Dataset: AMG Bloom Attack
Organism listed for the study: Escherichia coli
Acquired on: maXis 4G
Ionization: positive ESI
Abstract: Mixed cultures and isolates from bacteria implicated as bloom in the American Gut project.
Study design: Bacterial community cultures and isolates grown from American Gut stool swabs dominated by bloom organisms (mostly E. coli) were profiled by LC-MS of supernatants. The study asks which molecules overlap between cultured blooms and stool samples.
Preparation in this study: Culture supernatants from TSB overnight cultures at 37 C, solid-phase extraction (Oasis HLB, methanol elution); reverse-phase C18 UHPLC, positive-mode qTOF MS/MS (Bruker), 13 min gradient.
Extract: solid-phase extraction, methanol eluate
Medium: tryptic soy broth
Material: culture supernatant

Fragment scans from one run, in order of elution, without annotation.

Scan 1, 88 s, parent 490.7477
361.691; 9 | 361.190; 36 | 360.688; 100 | 341.185; 3 | 245.130; 3 |
244.131; 5 | 217.134; 3 | 176.120; 4 | 129.102; 9 | 120.080; 3 |
116.070; 13 | 110.071; 11 | 84.081; 5 | 84.044; 4

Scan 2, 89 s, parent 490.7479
488.251; 3 | 361.692; 10 | 361.190; 40 | 360.689; 100 | 341.182; 4 |
261.126; 3 | 245.130; 4 | 244.131; 5 | 217.134; 3 | 129.102; 5 |
120.080; 3 | 116.071; 13 | 110.071; 6

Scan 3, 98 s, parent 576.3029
576.301; 50 | 468.247; 13 | 428.216; 11 | 420.224; 12 | 419.723; 26 |
363.179; 12 | 331.162; 12 | 315.174; 17 | 314.172; 100 | 266.126; 20 |
235.119; 12 | 217.121; 23 | 155.093; 12 | 110.071; 18

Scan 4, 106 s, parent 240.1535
236.126; 8 | 235.120; 16 | 234.125; 22 | 229.156; 7 | 223.157; 12 |
217.147; 9 | 183.155; 9 | 178.137; 8 | 166.060; 26 | 156.077; 11 |
116.067; 10 | 111.074; 7 | 110.070; 87 | 86.096; 100

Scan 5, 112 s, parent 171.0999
171.102; 100 | 152.074; 9 | 150.014; 19 | 148.976; 9 | 143.122; 39 |
125.986; 14 | 124.052; 9 | 108.085; 10 | 103.068; 17 | 97.008; 9 |
86.099; 20 | 84.959; 10

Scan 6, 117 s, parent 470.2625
470.261; 3 | 452.254; 5 | 245.133; 9 | 244.130; 100 | 227.100; 3 |
210.133; 3 | 209.129; 15 | 199.146; 2 | 182.143; 2 | 181.134; 33 |
163.122; 3 | 153.137; 4 | 147.078; 12 | 130.050; 8

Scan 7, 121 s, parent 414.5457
377.196; 8 | 371.689; 13 | 339.182; 34 | 338.849; 100 | 244.166; 46 |
229.102; 48 | 181.097; 54 | 147.113; 11 | 136.076; 14 | 130.087; 10 |
129.102; 18 | 125.071; 16 | 110.071; 66 | 84.081; 19

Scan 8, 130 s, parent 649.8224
649.825; 84 | 541.768; 13 | 493.741; 11 | 493.240; 23 | 413.162; 18 |
363.180; 12 | 349.164; 13 | 315.175; 16 | 314.173; 100 | 285.104; 24 |
235.120; 19 | 221.104; 26 | 217.119; 45 | 110.072; 15

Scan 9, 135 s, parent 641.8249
641.825; 67 | 533.772; 14 | 485.744; 11 | 485.244; 19 | 397.168; 23 |
363.181; 11 | 315.176; 16 | 314.173; 100 | 269.108; 42 | 266.127; 13 |
235.121; 18 | 217.120; 42 | 166.062; 12 | 110.071; 16

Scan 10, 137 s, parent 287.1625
215.134; 6 | 214.131; 69 | 197.105; 6 | 186.135; 21 | 169.109; 15 |
157.109; 5 | 155.084; 8 | 142.098; 29 | 127.086; 13 | 120.081; 16 |
117.075; 5 | 116.071; 100 | 113.070; 5 | 112.087; 17

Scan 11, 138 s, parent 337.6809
268.165; 4 | 261.125; 14 | 245.133; 9 | 244.130; 100 | 233.130; 21 |
227.104; 10 | 171.113; 16 | 147.077; 22 | 144.121; 5 | 143.118; 72 |
136.076; 12 | 130.051; 17 | 115.086; 3 | 84.044; 8

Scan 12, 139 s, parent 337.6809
268.169; 6 | 261.125; 17 | 245.133; 8 | 244.130; 100 | 233.130; 24 |
227.104; 12 | 171.113; 16 | 147.076; 24 | 144.121; 4 | 143.118; 80 |
136.076; 12 | 130.050; 17 | 115.087; 4 | 84.044; 10

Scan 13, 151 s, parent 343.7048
311.185; 9 | 243.135; 7 | 230.158; 11 | 229.156; 100 | 214.131; 36 |
197.104; 9 | 186.136; 14 | 169.108; 20 | 156.095; 18 | 142.098; 35 |
127.087; 12 | 120.080; 10 | 112.087; 14 | 86.097; 11

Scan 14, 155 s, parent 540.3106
537.303; 7 | 417.740; 10 | 316.188; 7 | 308.196; 8 | 228.136; 19 |
216.143; 10 | 215.139; 100 | 211.145; 8 | 200.140; 69 | 183.150; 15 |
183.113; 7 | 155.118; 12 | 141.103; 8 | 86.096; 19

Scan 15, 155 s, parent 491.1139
491.113; 82 | 377.080; 17 | 376.078; 76 | 360.104; 28 | 263.075; 44 |
245.069; 99 | 229.100; 100 | 229.044; 30 | 217.081; 28 | 201.057; 21 |
136.042; 26 | 120.051; 83 | 116.042; 29 | 104.027; 34

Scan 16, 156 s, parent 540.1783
537.170; 7 | 316.111; 11 | 308.123; 7 | 228.079; 17 | 216.089; 12 |
215.087; 100 | 211.093; 9 | 201.093; 8 | 200.091; 64 | 183.105; 15 |
183.069; 7 | 155.079; 12 | 141.067; 6 | 86.076; 23

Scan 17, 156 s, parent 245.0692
245.069; 100 | 218.086; 1 | 217.081; 7 | 172.070; 5 | 155.039; 3 |
154.036; 33 | 153.028; 5 | 148.041; 1 | 131.016; 2 | 121.053; 3 |
120.051; 49 | 103.027; 2 | 98.036; 9

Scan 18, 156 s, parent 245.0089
245.009; 100 | 218.031; 2 | 217.028; 9 | 172.028; 3 | 155.001; 1 |
153.998; 23 | 152.991; 3 | 148.003; 1 | 137.005; 1 | 130.985; 1 |
121.025; 3 | 120.022; 43 | 103.003; 1 | 98.011; 6

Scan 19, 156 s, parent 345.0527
252.030; 10 | 251.027; 97 | 230.045; 8 | 229.043; 77 | 224.049; 7 |
223.047; 55 | 217.044; 10 | 183.061; 8 | 178.047; 29 | 165.979; 6 |
116.013; 36 | 111.019; 6 | 110.017; 100 | 86.054; 29

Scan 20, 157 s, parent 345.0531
252.030; 11 | 251.028; 65 | 234.011; 6 | 230.045; 7 | 229.043; 51 |
224.048; 6 | 223.047; 46 | 211.041; 5 | 178.047; 32 | 165.982; 8 |
137.999; 7 | 116.014; 46 | 110.017; 100 | 86.055; 23

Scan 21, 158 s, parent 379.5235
344.014; 57 | 268.036; 40 | 245.010; 51 | 229.008; 29 | 226.992; 49 |
217.028; 66 | 199.011; 22 | 183.024; 16 | 171.029; 31 | 143.048; 54 |
120.023; 32 | 118.029; 100 | 102.005; 39 | 84.004; 23

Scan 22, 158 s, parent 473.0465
473.048; 8 | 376.040; 8 | 263.009; 2 | 246.012; 2 | 245.008; 11 |
230.045; 12 | 229.043; 100 | 217.027; 16 | 183.060; 3 | 120.022; 7 |
86.055; 4

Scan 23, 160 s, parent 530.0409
530.040; 13 | 399.010; 4 | 376.041; 8 | 302.004; 12 | 284.002; 3 |
274.022; 4 | 230.046; 12 | 229.044; 100 | 155.006; 21 | 127.025; 15 |
120.022; 5

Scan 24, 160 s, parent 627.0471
627.046; 100 | 530.043; 4 | 399.012; 4 | 384.046; 12 | 383.043; 62 |
286.038; 12 | 245.010; 7 | 230.047; 4 | 229.044; 39 | 217.029; 13 |
183.062; 5 | 155.006; 21 | 127.025; 12 | 120.022; 7

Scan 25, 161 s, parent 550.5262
365.041; 18 | 337.061; 13 | 263.013; 10 | 245.010; 10 | 235.030; 16 |
231.005; 11 | 230.002; 100 | 217.028; 15 | 212.984; 9 | 183.060; 10 |
155.006; 20 | 136.009; 31 | 127.025; 7 | 120.022; 5

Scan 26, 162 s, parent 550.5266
365.043; 17 | 337.062; 13 | 263.012; 9 | 245.010; 9 | 235.031; 18 |
231.005; 10 | 230.003; 100 | 217.029; 14 | 212.984; 9 | 183.061; 10 |
155.007; 20 | 136.010; 29 | 132.996; 5 | 127.025; 6

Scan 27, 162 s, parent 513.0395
455.046; 13 | 342.017; 11 | 292.026; 5 | 245.999; 11 | 244.996; 100 |
226.993; 7 | 217.028; 14 | 199.048; 15 | 195.019; 6 | 171.066; 29 |
125.994; 5 | 120.022; 15 | 86.054; 5 | 84.004; 7

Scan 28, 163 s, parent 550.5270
366.047; 4 | 365.042; 22 | 337.061; 15 | 263.012; 8 | 245.011; 9 |
235.031; 17 | 231.003; 10 | 230.003; 100 | 217.029; 11 | 212.984; 8 |
183.061; 8 | 155.006; 16 | 136.010; 23 | 127.024; 5

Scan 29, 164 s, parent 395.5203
393.978; 31 | 245.014; 37 | 233.014; 32 | 229.044; 67 | 228.987; 70 |
217.030; 56 | 202.986; 44 | 183.002; 41 | 156.006; 33 | 145.005; 100 |
136.011; 84 | 120.022; 49 | 116.015; 32 | 86.055; 54

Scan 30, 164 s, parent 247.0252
247.026; 51 | 219.045; 55 | 202.934; 8 | 202.025; 13 | 174.045; 33 |
173.023; 8 | 159.017; 9 | 156.013; 14 | 153.998; 16 | 144.010; 8 |
120.022; 100 | 112.980; 15 | 91.009; 13 | 84.999; 19

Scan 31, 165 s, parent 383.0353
368.066; 7 | 299.003; 41 | 275.025; 13 | 255.036; 31 | 238.022; 7 |
226.020; 7 | 215.036; 7 | 136.021; 12 | 134.007; 27 | 120.022; 8 |
119.001; 16 | 116.014; 100 | 110.017; 15 | 86.055; 28

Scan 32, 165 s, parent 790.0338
790.034; 100 | 530.042; 4 | 384.048; 4 | 383.045; 19 | 286.039; 15 |
260.999; 7 | 245.011; 7 | 233.016; 10 | 229.045; 37 | 217.029; 9 |
155.007; 12 | 136.010; 15 | 127.025; 9 | 120.022; 10

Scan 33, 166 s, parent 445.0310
399.012; 32 | 384.045; 13 | 383.045; 56 | 286.039; 14 | 263.014; 18 |
245.010; 25 | 235.031; 62 | 229.045; 65 | 217.029; 26 | 155.006; 19 |
137.013; 10 | 136.010; 100 | 127.025; 12 | 120.022; 14

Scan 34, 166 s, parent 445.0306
399.011; 36 | 384.048; 12 | 383.046; 70 | 286.039; 15 | 263.012; 16 |
245.011; 21 | 236.034; 8 | 235.032; 61 | 229.045; 61 | 217.029; 23 |
155.007; 17 | 137.013; 10 | 136.010; 100 | 127.025; 8

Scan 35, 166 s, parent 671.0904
671.092; 6 | 475.054; 3 | 474.051; 25 | 473.049; 100 | 376.043; 8 |
360.019; 3 | 279.036; 10 | 263.012; 3 | 245.010; 8 | 217.029; 14 |
199.048; 3 | 171.067; 3 | 125.994; 3 | 120.022; 11

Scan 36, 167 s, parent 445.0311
399.011; 28 | 384.048; 11 | 383.046; 46 | 286.040; 11 | 263.013; 14 |
245.010; 19 | 235.031; 50 | 229.045; 58 | 217.029; 24 | 155.006; 20 |
137.011; 9 | 136.010; 100 | 127.024; 11 | 120.023; 10

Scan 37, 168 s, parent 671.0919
671.093; 7 | 475.055; 3 | 474.052; 25 | 473.050; 100 | 376.043; 7 |
360.018; 3 | 279.037; 8 | 263.013; 4 | 245.011; 8 | 217.029; 14 |
199.050; 3 | 171.067; 3 | 125.993; 3 | 120.023; 10

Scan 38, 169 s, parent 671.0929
671.090; 6 | 475.054; 3 | 474.053; 27 | 473.050; 100 | 376.044; 6 |
360.020; 3 | 279.037; 8 | 263.014; 3 | 245.011; 6 | 217.030; 11 |
199.049; 3 | 171.067; 2 | 125.994; 3 | 120.023; 8

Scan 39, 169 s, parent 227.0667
227.068; 100 | 211.005; 4 | 199.084; 11 | 182.066; 18 | 181.013; 5 |
171.042; 3 | 155.085; 4 | 154.084; 21 | 138.046; 3 | 130.002; 4 |
126.034; 3 | 114.037; 20 | 87.058; 4 | 86.055; 60

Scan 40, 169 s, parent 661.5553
583.044; 14 | 496.076; 15 | 475.562; 6 | 397.055; 12 | 342.018; 8 |
298.033; 15 | 245.999; 12 | 244.996; 100 | 199.012; 8 | 197.034; 8 |
171.032; 7 | 169.052; 8 | 120.023; 10 | 86.055; 11

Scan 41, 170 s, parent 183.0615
183.065; 14 | 159.892; 7 | 157.069; 11 | 156.063; 100 | 156.029; 5 |
154.969; 4 | 125.981; 6 | 122.984; 6 | 114.039; 8 | 109.014; 6 |
98.935; 21 | 85.025; 13

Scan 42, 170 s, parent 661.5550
583.046; 15 | 496.072; 13 | 397.055; 13 | 342.020; 8 | 298.034; 13 |
245.999; 11 | 244.997; 100 | 229.044; 9 | 217.029; 9 | 199.013; 11 |
197.034; 8 | 120.024; 7 | 101.022; 7 | 86.055; 15

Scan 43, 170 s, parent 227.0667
227.066; 100 | 209.099; 2 | 200.091; 5 | 199.084; 9 | 183.069; 7 |
183.001; 3 | 182.068; 18 | 181.010; 4 | 155.092; 3 | 154.089; 4 |
154.049; 3 | 129.044; 3 | 114.035; 18 | 86.054; 51

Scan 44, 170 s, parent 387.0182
387.020; 6 | 342.019; 6 | 256.969; 7 | 229.993; 14 | 228.988; 100 |
195.979; 6 | 187.980; 15 | 183.988; 60 | 183.003; 54 | 156.006; 17 |
145.991; 7 | 130.002; 18 | 129.007; 6 | 86.054; 9

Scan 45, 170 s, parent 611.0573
583.047; 22 | 344.017; 17 | 342.019; 11 | 296.056; 15 | 287.013; 45 |
259.032; 17 | 245.999; 12 | 244.997; 100 | 199.049; 17 | 197.035; 17 |
173.983; 38 | 169.053; 14 | 120.023; 11 | 86.055; 13

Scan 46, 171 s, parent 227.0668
227.066; 100 | 211.012; 4 | 200.087; 2 | 199.084; 14 | 183.069; 5 |
182.066; 18 | 180.991; 2 | 171.027; 3 | 154.084; 15 | 137.064; 2 |
114.034; 8 | 98.050; 3 | 87.058; 7 | 86.055; 42

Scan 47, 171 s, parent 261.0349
261.035; 88 | 234.057; 4 | 233.055; 18 | 216.038; 18 | 188.055; 10 |
132.018; 4 | 129.007; 3 | 121.025; 5 | 120.023; 100 | 114.036; 7 |
112.982; 4 | 105.019; 4 | 91.010; 5 | 86.055; 21

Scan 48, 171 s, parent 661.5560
658.082; 10 | 583.045; 13 | 397.060; 14 | 333.035; 10 | 298.035; 11 |
246.000; 10 | 244.997; 100 | 244.011; 13 | 230.006; 10 | 229.044; 16 |
199.012; 14 | 192.022; 18 | 120.023; 11 | 86.055; 19

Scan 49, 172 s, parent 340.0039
340.004; 100 | 325.048; 5 | 235.012; 6 | 234.013; 95 | 233.004; 8 |
218.991; 7 | 213.018; 4 | 212.017; 24 | 195.000; 6 | 185.019; 7 |
167.974; 18 | 116.015; 18 | 106.998; 11 | 86.054; 5

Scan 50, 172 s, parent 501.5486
399.011; 26 | 384.048; 16 | 383.048; 63 | 286.039; 17 | 245.009; 19 |
229.046; 100 | 217.031; 29 | 213.059; 48 | 185.077; 60 | 155.006; 24 |
136.011; 60 | 127.026; 18 | 120.023; 17 | 86.055; 52

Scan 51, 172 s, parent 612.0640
583.048; 27 | 344.018; 58 | 298.070; 16 | 288.017; 16 | 287.014; 100 |
259.033; 38 | 244.998; 53 | 230.004; 12 | 226.996; 23 | 217.030; 12 |
199.049; 57 | 173.983; 83 | 171.068; 21 | 120.023; 13

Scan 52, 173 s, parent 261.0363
261.037; 69 | 233.055; 14 | 205.995; 6 | 188.054; 19 | 155.011; 7 |
148.007; 4 | 136.011; 10 | 121.017; 4 | 120.023; 100 | 114.035; 7 |
112.979; 18 | 105.019; 11 | 86.055; 14 | 84.999; 6

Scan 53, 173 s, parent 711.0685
583.046; 21 | 496.078; 26 | 397.057; 16 | 345.022; 16 | 344.018; 100 |
342.022; 9 | 298.035; 18 | 229.009; 10 | 226.995; 22 | 199.013; 29 |
197.036; 10 | 171.031; 9 | 120.023; 9 | 86.056; 12

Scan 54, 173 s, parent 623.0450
607.029; 6 | 606.026; 20 | 492.012; 6 | 440.043; 15 | 395.005; 18 |
308.998; 16 | 281.017; 17 | 230.049; 14 | 229.047; 100 | 212.002; 22 |
183.063; 5 | 167.002; 5 | 156.027; 5 | 86.054; 5

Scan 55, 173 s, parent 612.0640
583.050; 22 | 344.019; 43 | 287.015; 68 | 259.033; 28 | 244.999; 45 |
230.003; 18 | 229.045; 16 | 226.994; 18 | 217.030; 18 | 199.050; 46 |
174.987; 16 | 173.984; 100 | 171.068; 26 | 120.023; 20

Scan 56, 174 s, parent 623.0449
606.028; 16 | 440.041; 12 | 395.005; 21 | 344.017; 11 | 308.999; 12 |
281.016; 21 | 230.050; 11 | 229.046; 100 | 217.031; 10 | 212.002; 21 |
183.063; 9 | 167.004; 7 | 120.024; 9 | 86.057; 8

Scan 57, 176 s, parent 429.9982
327.013; 5 | 299.971; 3 | 299.031; 4 | 298.964; 17 | 298.034; 4 |
270.984; 6 | 230.051; 14 | 229.047; 100 | 229.013; 5 | 227.045; 3 |
201.957; 13 | 180.017; 5 | 173.976; 29 | 86.057; 4

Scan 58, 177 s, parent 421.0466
229.046; 3 | 216.038; 5 | 215.037; 59 | 208.017; 8 | 207.015; 100 |
179.033; 15 | 152.054; 7 | 151.052; 57 | 136.035; 3

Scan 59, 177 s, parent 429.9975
382.013; 8 | 327.027; 10 | 298.964; 27 | 270.985; 8 | 230.046; 11 |
229.046; 100 | 225.012; 6 | 201.958; 9 | 180.018; 12 | 173.976; 31 |
169.056; 8 | 138.028; 7 | 132.017; 7 | 86.055; 28

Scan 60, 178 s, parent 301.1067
301.106; 100 | 265.103; 9 | 238.105; 11 | 184.028; 6 | 183.985; 12 |
176.045; 8 | 147.042; 43 | 132.041; 9 | 131.028; 7 | 130.023; 41 |
129.040; 76 | 101.057; 5 | 86.057; 7 | 84.041; 100

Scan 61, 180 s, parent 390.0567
390.057; 56 | 278.028; 12 | 277.024; 91 | 273.032; 32 | 245.050; 19 |
231.044; 8 | 189.058; 14 | 188.055; 100 | 132.019; 38 | 130.004; 10 |
120.024; 22 | 119.019; 5 | 117.010; 6 | 105.022; 5

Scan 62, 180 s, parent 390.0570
390.056; 63 | 278.027; 8 | 277.025; 100 | 273.031; 27 | 245.052; 15 |
189.057; 12 | 188.054; 95 | 146.026; 7 | 132.019; 67 | 130.005; 12 |
120.024; 31 | 117.014; 7 | 105.022; 9 | 86.057; 12

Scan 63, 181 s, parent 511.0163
379.983; 6 | 283.979; 7 | 282.976; 46 | 255.996; 17 | 254.994; 100 |
230.048; 3 | 229.048; 19 | 228.014; 6 | 227.012; 50 | 131.007; 3 |
130.004; 29

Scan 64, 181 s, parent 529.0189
380.984; 3 | 379.985; 15 | 283.978; 9 | 282.976; 55 | 255.997; 13 |
254.994; 100 | 229.048; 22 | 228.014; 13 | 227.012; 88 | 157.986; 4 |
155.010; 3 | 134.033; 2 | 131.008; 3 | 130.004; 50

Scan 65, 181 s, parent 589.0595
327.057; 22 | 326.056; 100 | 318.994; 6 | 264.013; 31 | 244.998; 7 |
237.026; 7 | 236.029; 37 | 229.048; 39 | 219.010; 25 | 183.990; 22 |
162.974; 22 | 151.964; 12 | 150.980; 36 | 86.057; 6

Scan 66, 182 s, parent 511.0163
379.981; 7 | 283.978; 7 | 282.976; 50 | 255.997; 18 | 254.994; 100 |
244.999; 3 | 230.051; 4 | 229.048; 24 | 228.016; 10 | 227.012; 50 |
131.008; 4 | 130.004; 27 | 120.025; 2 | 86.056; 3

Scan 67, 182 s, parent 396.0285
396.029; 19 | 353.033; 36 | 279.003; 44 | 251.022; 19 | 229.048; 64 |
223.040; 100 | 213.024; 21 | 212.019; 77 | 195.002; 19 | 194.027; 28 |
185.021; 20 | 154.049; 22 | 154.013; 27 | 126.033; 18

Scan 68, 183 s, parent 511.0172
379.984; 7 | 283.980; 9 | 282.976; 48 | 255.997; 16 | 254.994; 100 |
246.001; 3 | 245.000; 12 | 230.051; 4 | 229.048; 25 | 228.013; 7 |
227.013; 62 | 131.009; 3 | 130.004; 26 | 120.022; 5

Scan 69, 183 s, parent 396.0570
353.031; 54 | 325.049; 19 | 279.005; 30 | 230.051; 13 | 229.048; 100 |
223.040; 39 | 213.020; 17 | 212.018; 82 | 194.028; 16 | 185.023; 35 |
154.050; 12 | 154.013; 30 | 126.032; 17 | 86.056; 17

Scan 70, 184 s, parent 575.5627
455.056; 41 | 344.022; 100 | 342.028; 24 | 247.023; 31 | 245.016; 47 |
230.010; 30 | 229.047; 40 | 226.998; 45 | 225.060; 27 | 217.031; 31 |
197.074; 59 | 120.027; 25 | 98.051; 50 | 86.055; 31

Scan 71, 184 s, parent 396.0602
353.029; 65 | 325.051; 25 | 278.998; 19 | 269.023; 17 | 229.049; 71 |
223.039; 51 | 212.020; 100 | 195.003; 47 | 194.029; 17 | 185.021; 22 |
154.012; 63 | 126.033; 38 | 116.017; 40 | 86.058; 34

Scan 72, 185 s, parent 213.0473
213.047; 100 | 187.043; 2 | 185.041; 2 | 184.987; 3 | 168.005; 3 |
157.992; 2 | 139.064; 2 | 123.025; 2 | 122.017; 2 | 121.027; 4 |
99.012; 1 | 97.016; 3 | 91.011; 3 | 83.046; 2

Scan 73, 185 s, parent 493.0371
493.038; 18 | 447.053; 14 | 376.013; 30 | 348.030; 22 | 280.007; 12 |
279.004; 88 | 269.026; 13 | 251.024; 8 | 229.048; 8 | 224.043; 10 |
223.041; 60 | 215.040; 14 | 195.030; 16 | 194.028; 100

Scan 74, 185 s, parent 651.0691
440.046; 7 | 408.059; 7 | 309.039; 17 | 245.018; 6 | 244.016; 100 |
229.047; 13 | 217.035; 7 | 215.043; 6 | 169.054; 6 | 155.010; 6 |
147.007; 12 | 129.987; 9 | 120.024; 7 | 116.018; 5

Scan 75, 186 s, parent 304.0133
304.015; 31 | 286.013; 39 | 276.032; 6 | 258.029; 15 | 234.038; 17 |
230.978; 11 | 229.974; 100 | 192.012; 11 | 188.056; 25 | 174.013; 6 |
170.988; 13 | 128.002; 5 | 119.023; 5 | 115.000; 7

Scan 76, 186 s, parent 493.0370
493.036; 10 | 447.051; 11 | 376.011; 21 | 348.029; 11 | 280.006; 12 |
279.004; 63 | 269.024; 8 | 251.025; 9 | 229.049; 13 | 223.041; 59 |
215.040; 12 | 195.028; 15 | 194.027; 100 | 154.050; 9

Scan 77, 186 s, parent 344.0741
344.073; 100 | 274.027; 12 | 230.044; 4 | 229.048; 6 | 228.045; 4 |
214.029; 6 | 198.055; 5 | 184.015; 4 | 169.994; 4 | 162.055; 4 |
160.015; 3 | 157.998; 4 | 120.009; 12 | 86.055; 5

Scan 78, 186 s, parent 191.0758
191.073; 4 | 180.990; 3 | 173.079; 7 | 172.034; 3 | 157.017; 3 |
133.059; 3 | 132.960; 3 | 117.040; 18 | 116.060; 14 | 115.059; 100 |
100.028; 6 | 99.033; 5 | 97.056; 4 | 77.023; 27

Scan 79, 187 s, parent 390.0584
390.058; 59 | 278.028; 15 | 277.026; 100 | 273.034; 40 | 245.051; 26 |
231.043; 6 | 189.060; 12 | 188.056; 99 | 132.019; 43 | 130.004; 6 |
120.025; 20 | 117.004; 5 | 105.021; 6 | 86.056; 5

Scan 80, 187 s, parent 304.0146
304.013; 38 | 287.020; 13 | 286.009; 29 | 259.042; 16 | 259.013; 11 |
258.027; 16 | 234.040; 11 | 229.973; 100 | 227.995; 14 | 192.008; 14 |
182.013; 11 | 170.991; 16 | 119.017; 10 | 86.057; 9

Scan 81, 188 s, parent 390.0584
390.059; 70 | 278.029; 12 | 277.026; 100 | 273.033; 37 | 245.053; 18 |
231.042; 11 | 189.060; 11 | 188.056; 92 | 132.019; 31 | 130.007; 7 |
120.025; 22 | 114.999; 7 | 105.021; 7 | 86.055; 6

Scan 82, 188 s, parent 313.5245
301.995; 9 | 300.991; 65 | 274.012; 15 | 273.009; 100 | 206.965; 6 |
205.961; 48 | 187.957; 10 | 183.065; 7 | 178.982; 8 | 177.979; 80 |
159.976; 18 | 131.995; 5 | 116.017; 86 | 86.056; 17

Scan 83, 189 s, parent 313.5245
301.995; 8 | 300.990; 57 | 274.011; 14 | 273.008; 100 | 206.963; 5 |
205.961; 39 | 187.959; 7 | 183.066; 7 | 178.981; 6 | 177.979; 73 |
159.976; 11 | 120.024; 13 | 116.016; 72 | 86.056; 21

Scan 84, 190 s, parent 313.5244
301.996; 7 | 300.993; 55 | 274.011; 25 | 273.009; 100 | 205.960; 55 |
204.976; 7 | 187.958; 12 | 177.978; 86 | 159.977; 17 | 131.996; 7 |
122.039; 7 | 120.025; 30 | 116.016; 79 | 86.056; 19

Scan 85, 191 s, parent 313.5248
300.993; 62 | 273.010; 100 | 230.982; 10 | 206.965; 9 | 205.962; 36 |
204.975; 8 | 200.075; 11 | 177.980; 79 | 166.009; 8 | 159.979; 12 |
131.995; 7 | 120.023; 15 | 116.016; 64 | 86.056; 21

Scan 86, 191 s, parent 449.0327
403.058; 6 | 236.004; 10 | 235.034; 11 | 235.001; 67 | 229.054; 6 |
216.043; 9 | 215.041; 100 | 207.017; 10 | 187.985; 8 | 180.039; 11 |
179.035; 88 | 169.055; 11 | 120.024; 12 | 86.057; 9

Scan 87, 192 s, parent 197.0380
197.038; 100 | 181.986; 3 | 177.029; 6 | 173.969; 4 | 170.058; 5 |
169.057; 5 | 154.004; 10 | 141.072; 3 | 125.014; 4 | 119.008; 3 |
111.973; 3 | 100.041; 3 | 98.011; 3 | 93.027; 3

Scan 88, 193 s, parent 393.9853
393.982; 100 | 348.000; 15 | 333.991; 85 | 330.002; 25 | 315.990; 30 |
304.997; 15 | 303.994; 50 | 292.001; 22 | 207.018; 19 | 185.000; 20 |
179.999; 15 | 168.004; 23 | 103.007; 19 | 102.992; 45

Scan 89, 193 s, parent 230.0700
230.070; 7 | 212.067; 4 | 184.084; 9 | 183.018; 2 | 181.016; 10 |
133.046; 6 | 132.041; 100 | 99.033; 19 | 87.059; 5 | 86.057; 66

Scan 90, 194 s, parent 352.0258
352.026; 43 | 307.065; 3 | 236.002; 12 | 234.999; 100 | 207.018; 5 |
194.030; 3 | 180.038; 5 | 179.036; 71 | 164.991; 2 | 137.042; 2 |
122.998; 12 | 122.039; 2 | 84.006; 4

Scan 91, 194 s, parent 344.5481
250.052; 10 | 249.047; 100 | 234.041; 17 | 221.063; 42 | 217.056; 8 |
209.048; 17 | 193.083; 12 | 153.030; 19 | 151.017; 8 | 147.008; 8 |
116.016; 8 | 110.021; 13 | 84.006; 13 | 83.025; 8
